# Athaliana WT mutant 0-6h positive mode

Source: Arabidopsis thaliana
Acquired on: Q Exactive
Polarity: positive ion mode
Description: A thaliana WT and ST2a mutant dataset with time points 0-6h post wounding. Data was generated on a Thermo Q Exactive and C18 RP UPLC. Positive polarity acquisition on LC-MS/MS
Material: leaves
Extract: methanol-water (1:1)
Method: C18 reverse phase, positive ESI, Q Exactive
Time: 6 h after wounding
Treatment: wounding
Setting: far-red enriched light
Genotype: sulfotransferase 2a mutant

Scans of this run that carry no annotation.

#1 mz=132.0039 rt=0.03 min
122.019 100
99.004 79
97.008 37
61.011 23
78.998 20
60.987 13
80.993 9
90.904 9
72.938 5
68.050 3
113.964 3
105.045 2
104.009 2
58.066 2

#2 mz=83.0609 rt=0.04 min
83.061 100
56.050 26
71.530 21
55.055 10
50.586 8
70.830 8
55.600 7
74.152 7
58.537 7
50.876 6

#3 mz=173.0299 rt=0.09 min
122.019 100
150.014 93
99.004 49
90.904 46
149.940 28
132.004 20
97.008 15
131.930 10
67.936 9
78.998 8
60.987 8
80.993 8
67.055 7
104.009 6
149.961 6
56.965 6
55.935 5
81.070 5
103.956 5
128.951 5
51.941 5
93.037 4
72.938 4
109.101 4
85.946 4
108.914 4
131.974 4
167.951 3
145.076 3
84.960 3
146.961 3
55.055 2
113.964 2

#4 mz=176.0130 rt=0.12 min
97.008 100
125.003 91
78.998 33
106.992 31
158.003 25
176.013 14
122.019 8
81.001 7
60.987 7
88.953 4
84.960 4
120.024 3
111.969 2
130.017 2
62.991 2
148.019 2
56.965 2
129.979 2

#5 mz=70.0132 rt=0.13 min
56.966 100
51.932 27
65.937 23
56.293 23

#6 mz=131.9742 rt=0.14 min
122.019 100
99.004 74
97.008 41
61.011 19
78.998 19
60.987 12
90.904 8
72.938 7
80.993 7
104.009 4
68.050 3
94.037 2
86.061 2
56.965 2
126.998 2

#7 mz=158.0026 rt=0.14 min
97.008 100
125.003 90
111.969 48
106.992 31
78.998 28
70.942 21
129.979 20
54.948 19
88.953 10
84.960 6
60.987 4
56.965 3
158.003 3
70.066 3
139.963 3
67.055 3
53.940 3
74.024 3
113.060 2
72.958 2

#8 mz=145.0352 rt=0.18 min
122.019 100
97.008 34
78.998 14
93.037 11
60.987 10
121.966 8
75.027 7
62.930 5
99.044 3
84.960 2
104.009 2
99.004 2

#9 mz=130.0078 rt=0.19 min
97.008 100
78.998 25
120.024 13
88.953 9
60.987 9
102.022 5
107.001 4
68.953 4
88.991 4
84.081 3
84.045 3
60.958 3
102.013 2

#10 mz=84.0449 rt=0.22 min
84.045 100
56.050 20
67.055 1

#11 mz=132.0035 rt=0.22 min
122.019 100
99.004 72
97.008 37
61.011 18
78.998 15
60.987 12
90.904 8
80.993 6
72.938 5
132.004 4
68.050 4
104.009 3
56.965 2

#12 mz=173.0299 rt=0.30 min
122.019 100
150.014 79
99.004 48
90.904 43
149.940 23
132.004 17
97.008 15
131.930 10
78.998 10
60.987 7
80.993 6
67.935 6
67.055 6
81.070 4
56.965 4
84.960 4
72.938 4
108.914 4
149.961 4
85.946 4
93.037 4
109.102 4
55.935 4
128.951 4
104.009 3
103.956 3
51.941 3
75.027 3
55.055 2
131.974 2
83.930 2
131.951 2

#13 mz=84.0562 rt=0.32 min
84.056 100
56.050 33

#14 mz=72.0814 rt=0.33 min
72.081 100
55.055 31
57.058 11
55.019 2

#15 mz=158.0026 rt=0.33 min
97.008 100
125.003 81
111.969 47
106.992 28
78.998 27
70.942 22
54.948 18
129.979 17
88.953 11
60.987 5
139.963 5
56.965 5
112.076 3
84.960 3
70.066 3
95.049 2
53.940 2
67.055 2
63.003 2
74.024 2
158.003 2

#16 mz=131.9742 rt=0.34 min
122.019 100
99.004 80
97.008 45
61.011 21
78.998 17
60.987 16
90.904 9
80.993 7
68.050 4
72.938 4
104.009 4
86.061 2

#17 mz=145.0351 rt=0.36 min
122.019 100
97.008 31
78.998 13
93.037 12
60.987 11
75.027 8
121.966 7
62.930 5
84.960 3
99.004 3
99.044 3

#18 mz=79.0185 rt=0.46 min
56.965 100
67.511 26
58.505 12
79.022 3
79.018 3
76.516 3

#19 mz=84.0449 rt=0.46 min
84.045 100
56.050 19
67.030 1

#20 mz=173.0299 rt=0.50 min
122.019 100
150.014 69
99.004 51
90.904 42
149.940 23
97.008 16
132.004 16
78.998 9
60.987 7
67.055 7
67.935 7
131.930 6
80.993 5
56.965 5
85.946 4
149.961 4
51.941 4
81.070 4
72.938 4
104.009 3
109.101 3
93.037 3
84.960 3
131.974 3
75.027 3
55.935 3
113.964 2
131.951 2
108.914 2

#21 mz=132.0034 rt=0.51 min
122.019 100
99.004 69
97.008 35
61.011 23
78.998 17
60.987 14
80.993 9
90.904 8
72.938 7
68.050 4
132.004 3
126.998 3
105.045 2

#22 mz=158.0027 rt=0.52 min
97.008 100
125.003 89
111.969 44
78.998 38
106.992 29
54.948 23
70.942 22
129.979 15
88.953 8
60.987 5
63.003 4
84.960 4
56.965 4
112.076 3
70.066 3
74.024 2
113.060 2
158.003 2
53.940 2

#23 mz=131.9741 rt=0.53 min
122.019 100
99.004 81
97.008 41
78.998 22
61.011 21
60.987 18
90.904 9
80.993 6
72.938 6
104.009 5
68.050 4
86.097 3
56.965 2

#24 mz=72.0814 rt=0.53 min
72.081 100
55.055 32
57.058 12
55.018 2
53.039 1
56.050 1

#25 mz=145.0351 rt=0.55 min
122.019 100
97.008 31
78.998 16
60.987 15
93.037 14
121.966 9
75.027 9
62.930 6
99.004 4
84.960 3
104.009 2
99.045 2

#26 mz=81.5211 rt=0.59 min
56.965 100
79.055 11
76.879 4

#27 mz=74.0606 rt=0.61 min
74.061 100
56.050 39
57.034 11
58.066 2
59.074 1
57.071 1

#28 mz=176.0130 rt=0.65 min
97.008 100
125.003 87
78.998 35
106.992 32
158.003 25
176.013 14
60.987 7
81.001 7
122.019 6
120.024 3
62.991 3
130.017 3
96.081 2
88.953 2

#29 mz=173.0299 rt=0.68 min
122.019 100
150.014 94
99.004 50
90.904 47
149.940 27
132.004 18
97.008 15
78.998 11
67.935 10
131.930 9
67.055 6
149.961 6
60.987 6
80.993 6
84.960 6
51.941 5
85.946 5
81.070 5
55.935 4
72.938 4
108.914 4
104.009 4
56.965 4
93.037 4
109.101 4
131.974 4
131.951 3
167.972 3
103.956 3
55.055 3
126.972 2
113.964 2
119.951 2

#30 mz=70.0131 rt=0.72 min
56.965 100
57.229 30
65.530 26
59.978 26

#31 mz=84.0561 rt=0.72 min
84.056 100
56.050 36
67.055 2

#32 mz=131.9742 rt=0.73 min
122.019 100
99.004 63
97.008 41
61.011 19
78.998 18
60.987 14
90.904 9
80.993 6
72.938 5
56.965 4
68.050 3
90.948 2

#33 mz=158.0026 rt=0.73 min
97.008 100
125.003 77
111.969 47
78.998 30
106.992 26
70.942 24
54.948 20
129.979 19
88.953 10
60.987 6
56.965 4
139.963 3
112.076 3
63.003 3
70.066 3
84.960 3
158.003 2
74.024 2
95.974 2
88.076 2
67.055 2

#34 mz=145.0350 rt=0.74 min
122.019 100
97.008 34
78.998 15
93.037 12
60.987 10
121.966 8
75.027 7
62.930 6
104.009 3
99.004 3
84.960 3

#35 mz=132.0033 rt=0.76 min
122.019 100
99.004 69
97.008 37
78.998 20
61.011 17
60.987 17
80.993 8
90.904 7
72.938 4
104.009 4
68.050 2
56.965 2
132.004 2

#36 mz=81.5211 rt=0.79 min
56.965 100
67.511 38
79.055 13
58.505 9
76.516 8
51.484 4
56.371 4
65.717 4
57.729 4

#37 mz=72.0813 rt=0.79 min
72.081 100
55.055 35
57.058 11
55.019 2
56.050 1
53.039 1

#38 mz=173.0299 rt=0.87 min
122.019 100
150.014 85
99.004 51
90.904 51
149.940 31
132.004 19
97.008 18
131.930 11
78.998 9
60.987 8
67.935 8
67.055 7
80.993 6
51.941 6
149.961 5
85.946 5
56.965 5
109.101 5
104.009 5
131.974 4
84.960 4
81.070 4
72.938 4
55.935 3
103.956 3
108.914 3
126.972 3
71.050 3
93.037 3
131.951 3
149.985 3
109.065 3
145.076 2
128.951 2
167.951 2

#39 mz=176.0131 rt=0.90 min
97.008 100
125.003 88
78.998 31
106.992 31
158.003 21
176.013 14
122.019 6
60.987 5
81.001 5
130.017 4
120.024 3
96.081 3
56.965 3
84.960 3
88.953 2
130.008 2

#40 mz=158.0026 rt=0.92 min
97.008 100
125.003 71
111.969 40
78.998 31
70.942 24
54.948 23
106.992 23
129.979 17
88.953 9
60.987 6
56.965 3
139.963 3
63.003 3
53.940 2
158.003 2
70.066 2
